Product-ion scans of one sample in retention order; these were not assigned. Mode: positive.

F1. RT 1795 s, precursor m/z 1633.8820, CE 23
202.0889 100
895.2810 76
259.3848 72
640.3062 71
482.5393 69
158.5693 66
1099.4503 65
171.8229 65
325.4867 62

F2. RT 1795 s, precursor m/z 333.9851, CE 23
162.3620 100
61.8585 93
86.7479 92
87.0231 91
103.2062 90
133.5467 90
158.5450 90
53.1763 88
189.1295 84
164.2859 82
77.5174 82
70.7485 80
111.9475 79
79.5810 79
107.7527 78

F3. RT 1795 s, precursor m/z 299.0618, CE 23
299.0613 100
57.9848 53
116.9901 51
62.9419 46

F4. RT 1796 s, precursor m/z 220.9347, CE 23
90.9766 100
60.0409 22
74.0961 20
204.9532 20
66.0195 20

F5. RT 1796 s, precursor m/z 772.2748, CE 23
202.0889 100
295.1027 63
88.9783 58
103.9146 57
105.8688 49

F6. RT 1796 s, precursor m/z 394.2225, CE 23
95.9756 100
247.8564 95
347.1617 89

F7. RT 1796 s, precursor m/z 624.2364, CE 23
500.6058 100
214.8183 93
482.8014 88
223.8867 88
454.0016 85

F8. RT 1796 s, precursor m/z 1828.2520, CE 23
202.0657 100
339.4768 88
179.6877 76
1311.2740 75
449.0531 73
633.2637 70
165.1519 69

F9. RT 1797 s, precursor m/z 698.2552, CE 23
295.1032 100
369.1194 76
239.0956 67
621.6002 49
118.9477 43
352.8586 41

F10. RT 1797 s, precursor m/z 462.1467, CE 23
215.2181 100
167.1376 96
400.0958 89
162.0664 89
156.9713 86
106.8825 80

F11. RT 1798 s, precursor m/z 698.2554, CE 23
81.5518 100
184.6151 99
85.5191 98
151.7079 96
435.4428 95
259.3970 95
182.2539 91
299.2595 89
92.8484 88

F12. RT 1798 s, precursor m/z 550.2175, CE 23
74.9182 100
128.4024 97
67.4662 93
214.5540 90
169.6274 83
184.1732 82
242.6340 81

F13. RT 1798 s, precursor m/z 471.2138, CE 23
471.2148 100
430.7661 28
100.0888 27
432.8409 26
404.2520 25
311.6774 24
130.1539 24
160.9976 24
126.0786 22

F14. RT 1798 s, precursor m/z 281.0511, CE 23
281.0517 100
69.7618 34
114.7720 33
250.7028 32
71.5280 32
81.4701 31
52.2939 31
67.3129 31
76.6141 28
92.8039 27
85.5341 27
83.0775 26
55.7901 26
83.5697 26
81.3119 26
56.2153 25
56.5353 25
58.7042 25

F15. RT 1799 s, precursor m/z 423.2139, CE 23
423.2139 100
259.1419 10
368.0471 9
191.1918 9
126.9764 8
415.1426 8
72.9104 8
277.9188 8

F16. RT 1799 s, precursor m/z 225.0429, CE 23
225.0429 100
202.0656 66
152.9401 33

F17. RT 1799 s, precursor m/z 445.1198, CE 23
359.0284 100
408.8611 68
231.7885 68
62.9626 59
82.0700 58
101.0547 56
65.9520 53

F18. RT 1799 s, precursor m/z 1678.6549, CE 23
202.0657 100
171.0019 66
408.2838 64
165.6932 58
698.7188 57
780.9669 56
375.9115 55
194.0935 54

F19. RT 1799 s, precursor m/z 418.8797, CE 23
410.2214 100
105.9447 93
329.3995 90
247.9235 90
82.9163 88
318.1859 85
333.8900 84

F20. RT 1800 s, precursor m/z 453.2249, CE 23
453.2256 100
309.9307 46
292.7959 45
420.3460 44
101.0561 41
63.9895 41
158.1966 40
306.2157 37

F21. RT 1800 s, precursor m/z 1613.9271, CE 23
950.5306 100
346.5157 93
1379.6407 92
1342.9512 92
766.8226 91
1221.6925 91
1446.4832 91
611.7565 88
614.8492 85
910.3889 85

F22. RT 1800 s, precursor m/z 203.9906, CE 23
203.9907 100
88.9781 16

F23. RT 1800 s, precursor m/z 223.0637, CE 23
223.0638 100
126.0035 16
69.8908 13

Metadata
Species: Homo sapiens
Acquired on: Thermo Orbitrap Exploris 240
Study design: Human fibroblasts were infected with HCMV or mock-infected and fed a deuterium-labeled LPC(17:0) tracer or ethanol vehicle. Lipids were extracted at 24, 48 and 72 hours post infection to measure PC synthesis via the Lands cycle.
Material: cultured fibroblast cells
Strain: HFF-hTERT fibroblasts
Treatment: mock infection
Time: 72 hours post infection
Project: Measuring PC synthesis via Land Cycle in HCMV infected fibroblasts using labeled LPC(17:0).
